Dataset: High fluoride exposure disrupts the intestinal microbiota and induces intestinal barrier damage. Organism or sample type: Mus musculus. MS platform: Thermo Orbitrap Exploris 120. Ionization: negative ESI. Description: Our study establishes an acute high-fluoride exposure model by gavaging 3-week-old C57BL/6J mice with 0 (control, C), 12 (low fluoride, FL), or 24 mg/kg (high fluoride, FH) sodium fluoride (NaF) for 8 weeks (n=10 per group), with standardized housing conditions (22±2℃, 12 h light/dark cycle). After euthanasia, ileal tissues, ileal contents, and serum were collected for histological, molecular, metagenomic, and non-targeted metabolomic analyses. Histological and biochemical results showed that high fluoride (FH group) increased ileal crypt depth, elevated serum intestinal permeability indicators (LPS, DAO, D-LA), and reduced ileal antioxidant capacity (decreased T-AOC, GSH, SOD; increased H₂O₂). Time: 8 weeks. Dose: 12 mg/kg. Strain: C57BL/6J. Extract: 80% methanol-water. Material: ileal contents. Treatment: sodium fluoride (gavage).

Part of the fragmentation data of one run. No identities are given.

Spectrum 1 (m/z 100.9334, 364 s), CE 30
strong (>30%): 100.9334
weak (<5%): 99.9257

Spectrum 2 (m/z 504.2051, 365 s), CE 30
strong (>30%): 100.9333 116.9283
medium (5-30%): 139.9443 142.8759 155.9758 156.9596 162.8388 406.1829 442.2040
weak (<5%): 61.9886 99.9257 117.9287 119.9074 125.8733 128.9651 164.8362 180.0655 217.0194 223.0275 424.1535 466.2952 468.1830

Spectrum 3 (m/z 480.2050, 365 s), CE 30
strong (>30%): 116.9283 283.2633
medium (5-30%): 100.9334 418.2053 442.2952
weak (<5%): 196.0375 214.0483 480.2039

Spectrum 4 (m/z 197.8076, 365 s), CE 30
strong (>30%): 162.8388 197.8076
medium (5-30%): 160.8418

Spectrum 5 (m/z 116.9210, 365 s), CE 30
strong (>30%): 99.9256

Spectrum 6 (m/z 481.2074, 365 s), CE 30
strong (>30%): 283.2636 284.2671
medium (5-30%): 100.9333 116.9283 117.9285 409.1358 419.2081
weak (<5%): 101.9338 196.0379 214.0485 401.1956 443.3006

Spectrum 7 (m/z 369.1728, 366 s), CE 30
strong (>30%): 116.9283 369.1728
medium (5-30%): 84.9386 100.9334 307.1726 325.1832
weak (<5%): 99.9257 325.2855 326.1852 351.1620

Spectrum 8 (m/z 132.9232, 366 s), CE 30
strong (>30%): 115.9205 132.9231
medium (5-30%): 100.9334
weak (<5%): 116.9204

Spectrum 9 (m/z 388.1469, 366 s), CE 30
strong (>30%): 352.1704 388.1481
medium (5-30%): 99.9258 103.9125 118.8996 119.9072 135.9017
weak (<5%): 67.0884 92.9147 205.8975 276.7827 315.1912 352.2225

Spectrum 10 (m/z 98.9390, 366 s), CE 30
strong (>30%): 98.9389
weak (<5%): 97.9313 99.0088

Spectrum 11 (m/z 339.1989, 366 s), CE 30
strong (>30%): 339.1986
weak (<5%): 97.9030 146.9382 163.1119 199.8503

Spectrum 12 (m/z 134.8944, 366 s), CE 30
strong (>30%): 134.8943
weak (<5%): 134.8663 134.9218

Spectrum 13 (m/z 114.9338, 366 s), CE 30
strong (>30%): 114.9338
medium (5-30%): 99.9256
weak (<5%): 97.9312

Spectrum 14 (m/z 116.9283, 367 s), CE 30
strong (>30%): 116.9284
weak (<5%): 99.9256

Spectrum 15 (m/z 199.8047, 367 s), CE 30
strong (>30%): 162.8388 164.8358 199.8046
weak (<5%): 99.9260

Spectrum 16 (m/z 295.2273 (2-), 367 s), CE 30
strong (>30%): 134.8945 295.2271
medium (5-30%): 100.9336 250.8411 276.8200
weak (<5%): 70.8345 135.2809 227.3114 277.8213 297.6396 464.3387

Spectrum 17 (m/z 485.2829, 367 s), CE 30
strong (>30%): 485.2812
medium (5-30%): 100.9334 116.9283
weak (<5%): 53.9212 412.1367

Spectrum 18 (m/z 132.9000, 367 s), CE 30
strong (>30%): 115.9204 132.9001
medium (5-30%): 100.9334
weak (<5%): 116.9204

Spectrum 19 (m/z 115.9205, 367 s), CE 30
strong (>30%): 115.9204
weak (<5%): 99.9257

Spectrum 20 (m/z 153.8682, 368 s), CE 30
strong (>30%): 153.8682
weak (<5%): 153.8350 153.8425 153.9011

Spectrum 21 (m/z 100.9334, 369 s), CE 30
strong (>30%): 100.9333
weak (<5%): 99.9256

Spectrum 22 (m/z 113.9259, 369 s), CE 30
strong (>30%): 113.9260
weak (<5%): 44.9981 46.0015 97.9313

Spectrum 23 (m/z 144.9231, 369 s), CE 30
strong (>30%): 100.9333
weak (<5%): 144.9233

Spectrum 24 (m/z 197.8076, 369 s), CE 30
strong (>30%): 162.8387 197.8075
medium (5-30%): 160.8418

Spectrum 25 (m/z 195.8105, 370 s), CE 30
strong (>30%): 160.8417 195.8105

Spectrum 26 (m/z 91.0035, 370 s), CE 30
strong (>30%): 44.9981

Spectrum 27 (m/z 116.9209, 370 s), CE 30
strong (>30%): 99.9256

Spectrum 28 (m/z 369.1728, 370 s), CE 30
strong (>30%): 116.9283 369.1726
medium (5-30%): 84.9386 100.9334 307.1727 325.1836
weak (<5%): 99.9257 115.9203 323.3315 351.1620

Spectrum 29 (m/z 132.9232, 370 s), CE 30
strong (>30%): 115.9204 132.9229
medium (5-30%): 100.9334
weak (<5%): 116.9203

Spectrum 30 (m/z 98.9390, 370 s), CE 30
strong (>30%): 98.9390
weak (<5%): 97.9309

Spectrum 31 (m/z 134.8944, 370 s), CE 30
strong (>30%): 134.8943
weak (<5%): 134.8663 134.9215

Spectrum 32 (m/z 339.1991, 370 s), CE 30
strong (>30%): 339.1986
weak (<5%): 74.0244 102.9487 130.0872 146.9384 176.0535 200.9802 276.1153 276.3037 295.2655 305.7185

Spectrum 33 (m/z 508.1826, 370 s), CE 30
strong (>30%): 100.9334 283.2635
medium (5-30%): 80.9653 99.0087 116.9289 125.8732 130.9263 140.0118 146.9213 147.0114 156.9230 202.9480 230.9415 311.2944 443.1749 472.1637 490.1703 508.1828
weak (<5%): 78.9592 96.9602 187.9238 475.1484

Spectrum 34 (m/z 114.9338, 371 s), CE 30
strong (>30%): 114.9338
medium (5-30%): 99.9256
weak (<5%): 97.9311

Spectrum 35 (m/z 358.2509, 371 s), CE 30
strong (>30%): 100.9331 191.7995 199.8502

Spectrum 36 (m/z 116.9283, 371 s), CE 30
strong (>30%): 116.9284
weak (<5%): 99.9257

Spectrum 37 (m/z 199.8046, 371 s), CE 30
strong (>30%): 162.8388 164.8359 199.8046
weak (<5%): 99.9255

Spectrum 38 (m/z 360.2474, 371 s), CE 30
strong (>30%): 74.0247
medium (5-30%): 64.1992 185.2312 227.3136

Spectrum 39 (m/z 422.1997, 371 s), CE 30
strong (>30%): 100.9334
weak (<5%): 116.9282 404.1879

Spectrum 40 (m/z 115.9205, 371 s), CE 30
strong (>30%): 115.9204
weak (<5%): 99.9257

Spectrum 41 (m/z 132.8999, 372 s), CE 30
strong (>30%): 115.9204 132.9000
medium (5-30%): 100.9334
weak (<5%): 116.9204

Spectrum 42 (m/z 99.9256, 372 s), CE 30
strong (>30%): 99.9257
weak (<5%): 83.9314 96.0735

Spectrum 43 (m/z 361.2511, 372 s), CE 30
strong (>30%): 54.0117 100.9341 127.8557 335.3112

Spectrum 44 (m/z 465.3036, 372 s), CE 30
strong (>30%): 465.3028
medium (5-30%): 96.9599

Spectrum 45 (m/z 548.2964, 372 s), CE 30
strong (>30%): 283.2635 480.3084
medium (5-30%): 196.0379
weak (<5%): 214.0484 284.2670

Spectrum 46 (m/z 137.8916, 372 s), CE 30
strong (>30%): 137.8914
weak (<5%): 99.9256

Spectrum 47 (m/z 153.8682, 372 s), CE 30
strong (>30%): 153.8682
weak (<5%): 153.8351 153.9010

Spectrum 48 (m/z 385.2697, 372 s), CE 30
strong (>30%): 61.9883
medium (5-30%): 272.7889

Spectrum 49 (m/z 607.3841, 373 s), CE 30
strong (>30%): 113.0242 431.3515 607.3751
medium (5-30%): 75.0087 85.0294 99.0087 103.0033 116.9284 117.0190 129.0185 149.0604 175.0245
weak (<5%): 71.0134 87.0085 89.0239 95.0132 100.9330 115.0027 157.0131 416.3232 548.4014 589.3635

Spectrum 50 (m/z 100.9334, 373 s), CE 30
strong (>30%): 100.9333
weak (<5%): 99.9256

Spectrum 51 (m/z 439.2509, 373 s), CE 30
strong (>30%): 439.2510
medium (5-30%): 84.9384 100.9334 116.9282 377.2495 395.2625
weak (<5%): 87.0450 99.9259 152.9960 303.2330 359.0165 369.3339 421.2361

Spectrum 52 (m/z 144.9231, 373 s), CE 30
strong (>30%): 100.9333
weak (<5%): 101.9336 144.9234

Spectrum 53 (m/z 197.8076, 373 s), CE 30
strong (>30%): 162.8387 197.8076
medium (5-30%): 160.8418

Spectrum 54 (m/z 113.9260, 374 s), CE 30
strong (>30%): 113.9260
weak (<5%): 44.9980 97.9309

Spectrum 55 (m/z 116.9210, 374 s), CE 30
strong (>30%): 99.9256

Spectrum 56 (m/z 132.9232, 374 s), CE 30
strong (>30%): 115.9204 132.9229
medium (5-30%): 100.9333
weak (<5%): 116.9202

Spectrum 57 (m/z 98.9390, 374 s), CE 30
strong (>30%): 98.9389
weak (<5%): 97.9311

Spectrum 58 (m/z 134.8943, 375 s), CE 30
strong (>30%): 134.8943
weak (<5%): 134.8661 134.9153 134.9213

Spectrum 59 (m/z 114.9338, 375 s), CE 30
strong (>30%): 114.9339
medium (5-30%): 99.9257
weak (<5%): 97.9311

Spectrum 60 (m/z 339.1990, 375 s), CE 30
strong (>30%): 339.1987
weak (<5%): 82.9683 120.9979 136.0106 146.9386

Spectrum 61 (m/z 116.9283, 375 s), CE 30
strong (>30%): 116.9284
weak (<5%): 99.9257

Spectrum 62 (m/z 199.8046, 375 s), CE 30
strong (>30%): 162.8388 164.8358 199.8046
weak (<5%): 99.9258 160.0166

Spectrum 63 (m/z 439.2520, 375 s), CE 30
strong (>30%): 439.2508
medium (5-30%): 100.9331 116.9282 395.2591
weak (<5%): 61.9884 84.9385 99.9255 152.9954 303.2306 359.0212 377.2499 421.2410
